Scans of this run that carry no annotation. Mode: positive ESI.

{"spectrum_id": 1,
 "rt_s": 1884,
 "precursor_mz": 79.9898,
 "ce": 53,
 "msms": [[53.0220, 999], [53.7038, 752], [57.2415, 700], [59.2108, 749], [60.0920, 764]]}

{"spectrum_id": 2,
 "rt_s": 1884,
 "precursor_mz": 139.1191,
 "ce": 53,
 "msms": [[74.0877, 385], [92.0037, 519], [92.1106, 622], [98.0603, 999], [121.0402, 963]]}

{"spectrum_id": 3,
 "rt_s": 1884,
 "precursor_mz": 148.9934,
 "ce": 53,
 "msms": [[52.9925, 751], [54.0669, 867], [56.3769, 694], [58.1861, 841], [92.0014, 938], [92.6534, 948], [120.3251, 999]]}

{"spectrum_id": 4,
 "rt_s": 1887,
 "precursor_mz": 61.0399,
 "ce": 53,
 "msms": [[50.9075, 163], [56.8147, 149], [56.8240, 211], [61.0399, 999]]}

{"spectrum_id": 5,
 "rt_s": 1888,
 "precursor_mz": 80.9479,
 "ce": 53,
 "msms": [[53.9979, 488], [54.0343, 999]]}

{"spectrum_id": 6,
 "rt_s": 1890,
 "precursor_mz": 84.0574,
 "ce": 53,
 "msms": [[56.0497, 999], [56.0526, 253], [75.0085, 343]]}

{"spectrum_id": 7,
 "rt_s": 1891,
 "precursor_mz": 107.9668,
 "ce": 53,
 "msms": [[62.9998, 999], [79.9340, 307]]}

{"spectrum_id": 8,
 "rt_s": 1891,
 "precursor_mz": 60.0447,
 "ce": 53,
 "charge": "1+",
 "msms": [[60.0448, 84], [60.0811, 999]]}

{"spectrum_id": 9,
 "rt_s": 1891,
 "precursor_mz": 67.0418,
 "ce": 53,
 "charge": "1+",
 "msms": [[52.1237, 999], [54.7163, 820], [60.2842, 929], [61.9733, 952]]}

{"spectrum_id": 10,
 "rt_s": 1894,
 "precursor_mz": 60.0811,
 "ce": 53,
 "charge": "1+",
 "msms": [[60.0447, 89], [60.0811, 999]]}

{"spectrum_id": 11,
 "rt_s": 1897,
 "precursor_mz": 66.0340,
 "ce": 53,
 "msms": [[58.9428, 57], [63.8693, 44], [66.0341, 999]]}

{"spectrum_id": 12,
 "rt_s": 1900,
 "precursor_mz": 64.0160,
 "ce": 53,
 "msms": [[57.6928, 999]]}

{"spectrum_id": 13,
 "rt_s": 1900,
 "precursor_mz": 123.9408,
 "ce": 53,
 "msms": [[58.9557, 257], [77.0913, 999], [92.0031, 495]]}

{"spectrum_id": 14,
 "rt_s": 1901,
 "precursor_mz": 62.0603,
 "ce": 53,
 "msms": [[56.1463, 385], [59.4147, 341], [62.0602, 999]]}

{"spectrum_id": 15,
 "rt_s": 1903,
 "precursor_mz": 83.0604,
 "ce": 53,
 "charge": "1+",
 "msms": [[82.2124, 757], [83.0602, 999]]}

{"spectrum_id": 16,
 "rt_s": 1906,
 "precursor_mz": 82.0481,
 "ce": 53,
 "msms": [[55.0375, 999], [82.0483, 683]]}

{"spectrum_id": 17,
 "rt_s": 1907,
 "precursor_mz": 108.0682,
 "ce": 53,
 "msms": [[62.9997, 999], [72.0807, 348]]}

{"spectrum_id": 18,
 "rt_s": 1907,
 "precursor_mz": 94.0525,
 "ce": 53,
 "msms": [[52.0188, 999], [53.0780, 840], [63.0764, 810]]}

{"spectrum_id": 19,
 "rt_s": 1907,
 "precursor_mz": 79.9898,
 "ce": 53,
 "msms": [[55.7656, 999], [56.9897, 712]]}

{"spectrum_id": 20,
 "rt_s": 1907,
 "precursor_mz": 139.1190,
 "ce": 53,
 "msms": [[66.8832, 382], [92.0036, 703], [92.1104, 905], [93.0450, 589], [98.0605, 784], [113.0489, 494], [121.0397, 999]]}

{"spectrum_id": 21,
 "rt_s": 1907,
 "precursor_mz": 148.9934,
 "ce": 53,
 "msms": [[78.0785, 777], [92.0015, 999], [110.1214, 769]]}

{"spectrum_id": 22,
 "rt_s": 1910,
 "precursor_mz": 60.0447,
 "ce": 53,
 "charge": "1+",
 "msms": [[60.0832, 999]]}

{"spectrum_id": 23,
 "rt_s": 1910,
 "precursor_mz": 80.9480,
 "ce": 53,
 "msms": [[53.9979, 415], [54.0343, 999]]}

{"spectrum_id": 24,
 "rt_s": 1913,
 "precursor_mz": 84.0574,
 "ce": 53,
 "msms": [[54.3245, 337], [56.0499, 999], [59.5419, 435], [59.8335, 389], [67.6277, 397]]}

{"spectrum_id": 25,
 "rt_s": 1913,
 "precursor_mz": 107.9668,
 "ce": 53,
 "msms": [[59.0137, 286], [62.9999, 999], [67.0418, 339]]}

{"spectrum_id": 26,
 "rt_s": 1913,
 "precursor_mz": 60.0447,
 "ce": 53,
 "msms": [[60.0448, 79], [60.0812, 999]]}

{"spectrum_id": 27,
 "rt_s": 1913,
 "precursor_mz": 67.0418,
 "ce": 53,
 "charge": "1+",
 "msms": [[64.1228, 999]]}

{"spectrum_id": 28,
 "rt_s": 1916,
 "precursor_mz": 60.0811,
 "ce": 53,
 "msms": [[60.0447, 82], [60.0811, 999]]}

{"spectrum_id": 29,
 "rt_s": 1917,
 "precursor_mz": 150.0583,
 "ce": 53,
 "msms": [[56.0498, 999], [61.0109, 514], [92.0016, 528], [102.0552, 348], [133.0324, 391]]}

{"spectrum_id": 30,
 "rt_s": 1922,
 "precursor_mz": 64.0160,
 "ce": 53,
 "msms": [[52.7155, 356], [64.0184, 999]]}

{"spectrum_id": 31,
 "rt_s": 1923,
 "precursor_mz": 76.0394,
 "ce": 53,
 "msms": [[58.0655, 999], [70.3543, 279], [73.4428, 339]]}

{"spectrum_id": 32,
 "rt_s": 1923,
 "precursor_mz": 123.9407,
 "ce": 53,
 "msms": [[59.0681, 654], [77.0914, 999], [102.0063, 575]]}

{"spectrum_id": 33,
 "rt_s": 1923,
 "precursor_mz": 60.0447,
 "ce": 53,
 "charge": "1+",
 "msms": [[51.0800, 999], [56.3410, 970]]}

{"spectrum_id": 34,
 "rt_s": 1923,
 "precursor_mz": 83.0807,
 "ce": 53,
 "msms": [[55.7081, 973], [80.1420, 961], [80.2982, 999]]}

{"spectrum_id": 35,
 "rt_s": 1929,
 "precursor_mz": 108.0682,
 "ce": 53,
 "msms": [[62.9999, 999], [71.0040, 296]]}

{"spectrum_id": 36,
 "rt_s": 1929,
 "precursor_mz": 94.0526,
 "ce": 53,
 "msms": [[51.6483, 707], [52.0185, 999], [94.0521, 907]]}

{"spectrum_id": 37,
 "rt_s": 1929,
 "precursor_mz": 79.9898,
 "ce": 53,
 "msms": [[72.9788, 999], [77.6437, 841]]}

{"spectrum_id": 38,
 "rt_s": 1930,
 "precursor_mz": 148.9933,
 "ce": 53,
 "msms": [[50.3020, 811], [62.6532, 866], [84.2386, 912], [92.0053, 999], [130.4621, 873]]}

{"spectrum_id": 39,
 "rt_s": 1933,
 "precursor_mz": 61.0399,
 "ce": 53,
 "msms": [[51.3631, 191], [51.7304, 186], [57.4893, 197], [61.0399, 999]]}

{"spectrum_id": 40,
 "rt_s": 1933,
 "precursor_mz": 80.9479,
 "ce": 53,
 "msms": [[53.9979, 491], [54.0343, 999], [67.0293, 23], [78.9751, 20]]}

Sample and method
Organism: Mus musculus
MS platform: Thermo Q Exactive Orbitrap
Study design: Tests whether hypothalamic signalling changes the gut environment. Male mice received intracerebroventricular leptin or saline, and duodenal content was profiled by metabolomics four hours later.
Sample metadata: treatment: intracerebroventricular leptin; dose: 3 µg per mouse; time: 4 h after injection; material: duodenum intestinal content; chromatography: HILIC; Merck SeQuant ZIC-HILIC (150 x 2.1 mm, 5 µm)
Study: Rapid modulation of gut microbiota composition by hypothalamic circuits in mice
